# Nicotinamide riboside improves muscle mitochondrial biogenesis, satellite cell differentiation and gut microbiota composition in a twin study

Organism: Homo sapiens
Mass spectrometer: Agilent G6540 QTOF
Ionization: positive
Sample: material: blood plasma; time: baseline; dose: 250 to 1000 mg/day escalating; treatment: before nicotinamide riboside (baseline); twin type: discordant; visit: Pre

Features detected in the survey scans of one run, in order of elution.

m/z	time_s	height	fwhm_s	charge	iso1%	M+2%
506.324	90	1.5e3	5	-	-	-
1011.639	90	1.3e3	4	1	67	-
208.134	90	9.4e2	4	-	-	-
532.283	90	9.3e2	4	-	-	-
314.275	90	5.2e2	5	-	-	-
229.199	90	5.1e2	4	-	-	-
975.648	90	1.8e3	4	-	-	-
504.308	90	1.3e3	4	1	31	-
285.298	90	7.8e2	5	-	-	-
237.234	90	6.6e2	10	-	-	-
999.649	90	5.4e2	4	1	66	-
422.351	90	4.6e2	10	-	-	-
242.223	90	4.2e2	5	-	-	-
107.070	90	3.9e2	11	-	-	-
542.430	90	3.8e2	6	-	-	-
640.316	91	8.8e2	4	-	-	-
266.223	91	6.7e2	9	-	-	-
515.410	91	4.9e2	7	-	-	-
1126.511	91	4.3e2	2	-	-	-
119.090	91	3.9e2	20	-	-	-
132.102	92	1.9e3	8	-	-	-
480.309	92	1.4e3	5	-	-	-
711.102	92	7.5e2	5	-	-	-
364.141	92	7.3e2	4	-	-	-
1204.429	92	6.1e2	2	-	-	-
672.527	92	5.2e2	5	-	-	-
1206.430	92	5.0e2	3	-	-	-
834.599	92	4.5e2	12	-	-	-
235.134	92	4.2e2	4	-	-	-
286.104	92	2.1e3	3	-	-	-
574.317	92	8.1e2	6	-	-	-
309.295	92	4.8e2	10	-	-	-
408.331	92	4.4e2	3	-	-	-
384.772	92	4.3e2	6	-	-	-
157.170	92	4.0e2	10	-	-	-
311.314	93	1.1e3	32	-	-	-
630.185	93	5.9e2	6	-	-	-
316.319	93	5.7e2	5	-	-	-
985.622	93	5.7e2	3	-	-	-
462.321	93	4.3e2	9	-	-	-
59.060	93	4.2e2	8	-	-	-
195.123	93	1.8e3	109	-	-	-
480.343	93	1.4e3	6	1	38	-
244.192	93	1.0e3	10	-	-	-
813.011	93	6.3e2	4	-	-	-
358.092	93	6.1e2	4	-	-	-
309.299	93	5.8e2	6	-	-	-
283.175	93	5.7e2	16	-	-	-
679.509	93	5.4e2	7	-	-	-
807.570	93	5.0e2	18	-	-	-
257.222	93	4.7e2	16	-	-	-
713.100	93	4.6e2	4	-	-	-
197.129	93	3.8e2	7	-	-	-
60.080	94	1.7e3	2	-	-	-
935.609	94	1.2e3	3	1	57	-
146.061	94	9.6e2	3	-	-	-
302.195	94	6.4e2	6	-	-	-
961.626	94	4.7e2	3	-	-	-
815.009	94	4.5e2	5	-	-	-
688.518	94	4.1e2	24	-	-	-
155.119	94	4.0e2	7	-	-	-
227.171	95	1.1e3	4	-	-	-
506.265	95	9.2e2	5	-	-	-
659.510	95	5.5e2	10	-	-	-
385.354	95	4.4e2	6	-	-	-
301.119	95	4.0e2	3	-	-	-
251.181	95	3.8e2	4	-	-	-
464.283	95	8.6e2	2	-	-	-
679.512	95	7.0e2	12	-	-	-
168.121	95	6.4e2	10	-	-	-
139.050	95	4.3e2	10	-	-	-
239.149	96	7.2e2	8	-	-	-
351.329	96	6.8e2	6	-	-	-
290.160	96	4.4e2	3	-	-	-
162.127	97	8.3e2	7	-	-	-
322.287	97	5.6e2	13	-	-	-
312.160	97	7.9e2	5	-	-	-
540.365	97	7.7e2	4	-	-	-
243.208	97	6.1e2	9	-	-	-
466.293	98	1.6e3	4	-	-	-
234.222	98	6.5e2	13	-	-	-
343.993	98	6.1e2	4	-	-	-
370.210	98	6.1e2	2	-	-	-
147.983	98	4.7e2	6	-	-	-
254.119	98	4.0e2	4	-	-	-
279.131	98	1.3e3	4	-	-	-
301.186	98	1.1e3	3	-	-	-
292.154	98	1.1e3	4	-	-	-
454.329	98	9.2e2	4	-	-	-
111.055	98	4.9e2	10	-	-	-
538.538	98	4.7e2	11	-	-	-
141.102	98	4.4e2	10	-	-	-
199.183	98	4.3e2	7	-	-	-
334.310	98	4.3e2	4	-	-	-
266.105	98	4.2e2	4	-	-	-
510.398	98	4.1e2	5	-	-	-
371.167	99	7.7e2	4	-	-	-
585.226	99	6.1e2	9	-	-	-
89.060	99	4.7e2	12	-	-	-
372.273	99	4.7e2	14	-	-	-
336.314	100	9.6e2	7	-	-	-
358.091	100	4.0e2	7	-	-	-
339.345	100	1.6e3	39	-	-	-
337.142	100	8.6e2	10	-	-	-
282.279	100	7.0e2	16	-	-	-
256.173	100	4.5e2	5	-	-	-
136.049	100	4.3e2	16	-	-	-
396.357	100	4.1e2	32	-	-	-
466.330	101	2.1e3	4	1	24	-
707.495	101	5.3e2	15	-	-	-
488.309	101	4.8e2	6	-	-	-
398.375	101	4.5e2	13	-	-	-
143.118	102	1.7e3	5	-	-	-
199.131	102	7.7e2	7	-	-	-
777.694	102	7.4e2	5	-	-	-
210.159	102	6.0e2	18	-	-	-
148.112	102	4.3e2	23	-	-	-
251.152	102	4.2e2	9	-	-	-
354.340	102	3.8e2	12	-	-	-
707.487	103	5.2e2	10	-	-	-
213.196	103	4.8e2	13	-	-	-
338.142	103	4.7e2	9	-	-	-
223.217	103	4.7e2	13	-	-	-
245.149	103	1.4e3	3	-	-	-
464.312	103	1.2e3	5	-	-	-
226.180	103	7.6e2	20	-	-	-
145.985	103	7.1e2	18	-	-	-
378.323	103	6.7e2	13	-	-	-
309.301	103	5.1e2	5	-	-	-
213.139	103	4.6e2	4	-	-	-
244.263	103	4.3e2	6	-	-	-
234.099	103	4.1e2	7	-	-	-
440.277	104	1.4e3	4	-	-	-
154.073	104	1.1e3	4	-	-	-
548.274	104	6.7e2	4	-	-	-
391.285	104	6.6e2	19	-	-	-
173.081	104	4.2e2	4	-	-	-
288.225	104	3.9e2	3	-	-	-
629.504	104	3.9e2	5	-	-	-
381.340	104	6.7e2	21	-	-	-
193.142	104	5.1e2	7	-	-	-
466.376	104	4.6e2	4	-	-	-
340.351	104	4.3e2	10	-	-	-
198.159	104	3.9e2	9	-	-	-
382.380	105	5.0e2	7	-	-	-
122.054	106	6.7e2	13	-	-	-
195.147	106	6.3e2	23	-	-	-
708.493	106	5.2e2	10	-	-	-
160.133	106	1.2e3	2	-	-	-
524.275	106	9.5e2	4	-	-	-
283.140	106	9.0e2	2	-	-	-
534.313	106	8.2e2	6	-	-	-
147.983	106	4.1e2	5	-	-	-
462.258	106	3.8e2	4	-	-	-
166.073	107	1.6e3	3	-	-	-
562.347	107	4.3e2	12	-	-	-
746.567	107	3.9e2	10	-	-	-
438.298	108	2.1e3	5	1	20	-
504.308	108	1.2e3	6	-	-	-
460.280	108	6.0e2	6	-	-	-
391.341	108	5.9e2	9	-	-	-
453.343	108	4.4e2	6	-	-	-
145.076	108	4.4e2	18	-	-	-
482.324	108	1.7e3	6	-	-	-
203.064	108	8.4e2	45	-	-	-
710.207	108	4.7e2	52	-	-	-
665.460	108	4.6e2	40	-	-	-
408.331	108	3.7e2	7	-	-	-
480.309	109	2.3e3	4	1	30	-
266.112	109	7.7e2	3	-	-	-
707.487	109	5.6e2	9	-	-	-
585.476	109	5.3e2	19	-	-	-
107.070	109	4.1e2	16	-	-	-
472.374	109	4.1e2	8	-	-	-
302.197	109	8.8e2	10	-	-	-
453.401	109	7.0e2	7	-	-	-
243.289	109	6.7e2	9	-	-	-
229.197	109	5.5e2	4	-	-	-
346.130	109	3.9e2	8	-	-	-
226.159	110	1.5e3	45	-	-	-
213.144	110	5.4e2	6	-	-	-
325.200	110	5.2e2	7	-	-	-
193.141	110	5.0e2	7	-	-	-
98.096	110	4.5e2	4	-	-	-
182.986	110	4.3e2	4	-	-	-
398.376	110	4.0e2	4	-	-	-
226.082	111	1.6e3	4	-	-	-
279.170	111	8.5e2	5	-	-	-
116.107	111	7.3e2	3	-	-	-
425.367	111	7.0e2	17	-	-	-
142.096	111	6.8e2	10	-	-	-
612.325	111	5.5e2	4	-	-	-
257.221	111	9.0e2	7	-	-	-
239.149	111	8.6e2	10	-	-	-
385.350	111	5.6e2	21	-	-	-
168.123	111	5.5e2	12	-	-	-
283.175	111	5.5e2	16	-	-	-
702.540	111	5.4e2	38	-	-	-
515.412	111	4.7e2	15	-	-	-
227.175	112	1.4e3	15	-	-	-
136.050	112	5.1e2	24	-	-	-
200.165	112	4.8e2	9	-	-	-
145.134	112	4.5e2	4	-	-	-
124.039	112	4.2e2	4	-	-	-
300.224	112	4.0e2	4	-	-	-
242.223	112	6.0e2	32	-	-	-
133.060	112	4.9e2	2	-	-	-
780.554	112	3.9e2	15	-	-	-
323.291	112	3.8e2	4	-	-	-
500.275	113	1.8e3	4	1	30	-
265.116	113	1.7e3	3	-	-	-
260.070	113	1.0e3	3	-	-	-
538.350	113	8.1e2	10	1	28	-
601.470	113	4.4e2	21	-	-	-
178.158	113	4.1e2	5	-	-	-
337.274	113	4.0e2	4	-	-	-
288.228	114	4.9e2	10	-	-	-
566.565	114	4.8e2	7	-	-	-
675.675	114	4.8e2	17	-	-	-
272.230	114	4.4e2	6	-	-	-
199.130	114	1.0e3	5	-	-	-
181.075	114	1.0e3	5	-	-	-
157.072	114	4.9e2	4	-	-	-
532.437	114	4.4e2	25	-	-	-
484.411	114	4.4e2	13	-	-	-
181.072	115	1.2e3	5	-	-	-
143.154	115	1.1e3	5	-	-	-
90.935	115	6.5e2	12	-	-	-
454.293	115	2.2e3	4	1	32	-
476.274	115	9.5e2	5	-	-	-
181.134	115	7.0e2	10	-	-	-
257.223	115	6.4e2	22	-	-	-
525.372	115	5.9e2	15	-	-	-
224.129	115	5.0e2	4	-	-	-
289.293	115	4.8e2	10	-	-	-
440.356	115	4.3e2	7	-	-	-
626.302	116	1.8e3	4	-	-	-
530.323	116	6.3e2	8	-	-	-
498.401	116	3.9e2	13	-	-	-
483.408	117	1.5e3	23	-	-	-
276.196	117	1.2e3	50	-	-	-
536.336	117	5.8e2	4	-	-	-
210.161	117	5.2e2	13	-	-	-
195.184	117	5.1e2	8	-	-	-
280.239	117	4.6e2	3	-	-	-
131.162	117	4.4e2	5	-	-	-
171.149	117	4.3e2	30	-	-	-
330.096	117	3.8e2	7	-	-	-
313.156	117	1.4e3	4	-	-	-
312.326	117	1.2e3	41	-	-	-
129.102	117	1.1e3	22	-	-	-
382.378	117	6.5e2	19	-	-	-
175.080	117	6.2e2	3	-	-	-
301.121	117	3.9e2	3	-	-	-
92.933	117	3.9e2	12	-	-	-
112.039	118	1.3e3	4	-	-	-
354.339	118	4.9e2	6	-	-	-
155.117	118	4.2e2	21	-	-	-
196.149	118	4.2e2	6	-	-	-
570.257	119	6.9e2	4	-	-	-
564.245	119	6.7e2	6	-	-	-
119.089	119	5.6e2	5	-	-	-
170.129	119	4.1e2	8	-	-	-
226.181	119	1.1e3	10	-	-	-
550.291	119	9.2e2	9	-	-	-
564.252	119	8.3e2	3	-	-	-
157.133	119	6.1e2	12	-	-	-
213.139	119	5.1e2	6	-	-	-
1049.566	119	4.8e2	4	-	-	-
256.119	120	7.7e2	4	-	-	-
237.233	120	5.8e2	12	-	-	-
1051.580	120	5.5e2	4	1	74	-
199.179	120	4.3e2	9	-	-	-
1003.578	120	9.6e2	3	1	61	-
1027.577	120	9.3e2	4	1	70	-
312.156	120	7.4e2	4	-	-	-
243.208	120	6.0e2	13	-	-	-
364.141	120	5.4e2	4	-	-	-
147.983	120	4.9e2	15	-	-	-
364.307	120	4.5e2	5	-	-	-
185.165	120	4.2e2	6	-	-	-
386.123	121	5.3e2	26	-	-	-
287.169	121	5.3e2	7	-	-	-
319.283	121	4.6e2	12	-	-	-
234.095	121	4.1e2	3	-	-	-
62.929	121	3.8e2	11	-	-	-
540.247	122	1.1e3	5	-	-	-
601.267	122	7.3e2	6	-	-	-
546.257	122	6.1e2	8	-	-	-
206.116	122	4.6e2	6	-	-	-
534.317	122	1.9e3	6	1	42	-
337.144	122	1.3e3	9	-	-	-
122.054	122	1.0e3	5	-	-	-
272.232	122	7.1e2	16	-	-	-
615.482	122	4.5e2	4	-	-	-
365.341	122	3.9e2	10	-	-	-
672.287	122	3.7e2	4	-	-	-
663.454	123	2.1e3	106	-	-	-
322.284	123	8.0e2	15	-	-	-
242.221	123	5.7e2	34	-	-	-
358.089	123	4.6e2	8	-	-	-
115.088	123	4.4e2	8	-	-	-
153.139	123	4.3e2	4	-	-	-
645.494	123	3.9e2	8	-	-	-
340.350	123	3.9e2	10	-	-	-
659.512	123	3.8e2	8	-	-	-
384.347	123	1.4e3	104	-	-	-
336.314	123	1.4e3	40	-	-	-
212.146	123	1.2e3	4	-	-	-
199.126	123	6.6e2	6	-	-	-
208.133	123	5.1e2	10	-	-	-
983.610	123	4.9e2	4	-	-	-
536.336	123	4.6e2	6	-	-	-
316.321	124	7.0e2	20	-	-	-
520.281	124	6.6e2	4	-	-	-
111.091	124	4.8e2	17	-	-	-
398.374	124	4.2e2	4	-	-	-
372.274	124	4.0e2	31	-	-	-
600.468	125	1.4e3	136	-	-	-
239.149	125	1.1e3	12	-	-	-
180.103	125	8.3e2	4	-	-	-
162.127	125	5.4e2	15	-	-	-
112.050	125	1.6e3	4	-	-	-
301.139	125	5.9e2	3	-	-	-
148.111	125	3.8e2	2	-	-	-
130.050	126	1.9e3	4	-	-	-
551.211	126	1.6e3	3	-	-	-
248.095	126	1.2e3	5	-	-	-
518.263	126	6.8e2	4	-	-	-
408.175	126	4.1e2	6	-	-	-
959.608	126	4.0e2	6	-	-	-
310.163	126	1.7e3	5	-	-	-
378.178	126	7.2e2	4	-	-	-
288.230	126	3.8e2	3	-	-	-
507.180	127	5.1e2	4	-	-	-
282.280	128	8.4e2	24	-	-	-
126.066	128	8.3e2	4	-	-	-
142.095	128	6.2e2	14	-	-	-
656.311	128	6.1e2	4	-	-	-
440.381	128	4.9e2	13	-	-	-
484.412	128	4.3e2	7	-	-	-
333.299	128	8.7e2	7	-	-	-
243.206	128	5.3e2	6	-	-	-
468.308	128	5.3e2	5	-	-	-
346.133	128	4.3e2	8	-	-	-
349.297	128	3.8e2	7	-	-	-
174.124	129	6.7e2	6	-	-	-
193.142	129	5.8e2	4	-	-	-
141.103	129	4.8e2	15	-	-	-
334.136	129	4.1e2	20	-	-	-
516.248	130	1.4e3	4	1	27	-
522.258	130	1.4e3	9	1	39	-
977.561	130	1.2e3	3	1	33	35
577.206	130	5.4e2	4	-	-	-
337.274	130	5.2e2	4	-	-	-
498.351	130	4.7e2	6	-	-	-
314.182	130	4.6e2	4	-	-	-
157.170	130	3.8e2	15	-	-	-
357.687	130	1.5e3	4	2	23	-
212.142	130	9.9e2	12	-	-	-
698.338	130	8.3e2	4	-	-	-
333.147	130	6.4e2	4	-	-	-
289.293	130	6.4e2	4	-	-	-
166.074	130	5.8e2	5	-	-	-
213.144	130	4.3e2	10	-	-	-
183.068	131	8.5e2	6	-	-	-
567.178	131	5.2e2	4	-	-	-
283.175	131	4.6e2	6	-	-	-
222.114	131	4.3e2	5	-	-	-
410.347	131	3.9e2	4	-	-	-
185.165	131	3.9e2	7	-	-	-
931.577	131	8.3e2	5	-	-	-
365.345	131	5.3e2	11	-	-	-
144.102	131	5.0e2	10	-	-	-
523.356	131	5.0e2	7	-	-	-
245.187	132	1.8e3	4	-	-	-
697.337	132	1.2e3	5	-	-	-
953.560	132	5.0e2	4	-	-	-
492.249	133	7.2e2	4	-	-	-
229.197	133	6.2e2	41	-	-	-
111.055	133	4.8e2	2	-	-	-
318.182	133	8.1e2	4	-	-	-
230.137	133	8.1e2	6	-	-	-
213.196	133	4.9e2	22	-	-	-
153.138	133	4.3e2	8	-	-	-
154.097	134	5.6e2	6	-	-	-
498.258	134	1.1e3	5	-	-	-
644.492	134	6.9e2	5	-	-	-
702.535	134	6.2e2	29	-	-	-
159.065	134	5.2e2	4	-	-	-
251.153	134	3.9e2	7	-	-	-
200.139	135	1.8e3	4	-	-	-
381.338	135	5.7e2	11	-	-	-
224.073	135	4.0e2	4	-	-	-
271.092	136	1.5e3	4	-	-	-
139.050	136	8.6e2	12	-	-	-
195.148	136	5.0e2	16	-	-	-
474.260	136	4.8e2	4	-	-	-
178.158	136	3.8e2	10	-	-	-
452.277	136	1.2e3	5	-	-	-
